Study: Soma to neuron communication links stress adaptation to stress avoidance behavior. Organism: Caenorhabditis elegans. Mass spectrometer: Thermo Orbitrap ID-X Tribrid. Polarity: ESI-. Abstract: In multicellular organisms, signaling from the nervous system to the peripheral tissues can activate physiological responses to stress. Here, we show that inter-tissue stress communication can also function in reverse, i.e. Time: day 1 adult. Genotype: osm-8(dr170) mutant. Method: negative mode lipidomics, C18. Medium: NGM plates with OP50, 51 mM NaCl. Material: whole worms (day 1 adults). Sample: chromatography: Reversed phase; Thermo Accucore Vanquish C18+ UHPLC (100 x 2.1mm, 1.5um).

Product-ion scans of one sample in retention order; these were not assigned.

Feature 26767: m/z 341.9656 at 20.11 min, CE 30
68.9960; 21 | 87.0091; 13 | 112.9853; 100

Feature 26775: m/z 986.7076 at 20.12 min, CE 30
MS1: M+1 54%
119.6305; 100 | 160.3265; 90 | 170.7728; 94 | 824.3348; 84

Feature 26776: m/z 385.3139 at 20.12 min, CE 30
59.0139; 82 | 91.0218; 45 | 220.1104; 27 | 239.8121; 30 | 272.8082; 31 | 369.2854; 100 | 375.9370; 31 | 385.3120; 52

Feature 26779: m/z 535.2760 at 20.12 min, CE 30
113.0615; 100 | 192.9884; 72 | 224.8954; 73 | 505.9927; 76 | 517.3514; 71

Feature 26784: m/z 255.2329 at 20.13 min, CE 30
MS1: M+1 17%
173.0456; 1 | 255.2328; 100

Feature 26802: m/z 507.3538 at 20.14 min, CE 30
59.0138; 100 | 61.9882; 46 | 435.0543; 27

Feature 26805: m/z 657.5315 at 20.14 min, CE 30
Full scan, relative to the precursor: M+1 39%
74.2908; 86 | 94.0293; 98 | 96.9795; 100 | 182.6999; 87 | 566.5790; 91

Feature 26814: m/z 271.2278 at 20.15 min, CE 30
91.0066; 53 | 229.0289; 53 | 271.2253; 100

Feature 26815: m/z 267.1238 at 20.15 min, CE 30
61.0586; 75 | 65.0493; 80 | 68.0828; 83 | 81.9430; 76 | 108.0769; 72 | 117.9398; 70 | 125.0910; 69 | 139.9525; 71 | 142.1118; 83 | 178.1555; 83 | 207.9933; 100 | 218.1248; 73 | 239.1484; 87 | 264.1337; 72

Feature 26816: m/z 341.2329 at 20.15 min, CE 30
59.0140; 22 | 68.9958; 21 | 112.9854; 100 | 239.0423; 20 | 297.2094; 20 | 341.2324; 26

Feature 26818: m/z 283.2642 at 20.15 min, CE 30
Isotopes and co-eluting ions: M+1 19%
283.1989; 1 | 283.2643; 100 | 283.3282; 1 | 283.3469; 1

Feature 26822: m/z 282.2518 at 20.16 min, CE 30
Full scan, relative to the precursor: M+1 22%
63.6567; 5 | 64.2516; 6 | 120.0970; 6 | 148.4362; 7 | 163.7200; 7 | 282.2520; 100
